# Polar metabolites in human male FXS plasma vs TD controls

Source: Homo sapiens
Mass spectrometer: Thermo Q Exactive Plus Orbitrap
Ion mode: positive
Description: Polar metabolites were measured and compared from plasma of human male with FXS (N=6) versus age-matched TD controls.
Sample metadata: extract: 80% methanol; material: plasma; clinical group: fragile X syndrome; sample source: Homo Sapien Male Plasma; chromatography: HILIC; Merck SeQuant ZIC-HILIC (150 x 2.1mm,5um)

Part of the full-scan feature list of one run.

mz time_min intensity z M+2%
168.069 0.22 4.0e6 - -
168.069 0.39 3.5e6 - -
88.076 0.58 4.4e6 - -
105.102 0.58 2.6e6 - -
105.102 0.77 2.6e6 - -
168.069 0.82 3.2e6 - -
127.087 0.82 4.4e5 1 -
130.159 0.85 1.1e7 1 -
105.102 0.92 2.6e6 - -
125.071 0.94 2.2e6 - -
123.055 0.99 3.7e6 - -
95.061 1.01 6.8e5 - -
105.102 1.06 2.6e6 - -
127.087 1.06 4.5e5 - -
95.061 1.16 6.3e5 - -
105.102 1.40 2.7e6 - -
88.076 1.42 4.2e6 - -
141.102 1.42 4.6e5 - -
88.076 1.47 4.5e6 - -
127.087 1.47 4.8e5 - -
88.076 1.52 4.6e6 - -
74.097 1.52 2.0e6 - -
95.061 1.52 7.6e5 - -
105.103 1.55 2.8e6 - -
104.107 1.59 2.7e6 - -
237.196 1.59 9.4e5 1 -
140.118 1.59 6.1e5 - -
73.077 1.59 4.6e5 - -
127.123 1.62 1.7e6 - -
168.069 1.64 3.2e6 - -
72.081 1.64 4.7e5 - -
104.107 1.74 2.0e6 - -
627.534 1.81 8.1e5 1 -
475.297 1.81 7.7e5 1 -
492.323 1.81 6.6e5 1 -
279.232 1.83 2.0e6 1 -
577.483 1.83 1.2e6 1 -
575.467 1.83 8.6e5 1 -
531.407 1.83 8.6e5 1 -
595.493 1.83 8.2e5 1 -
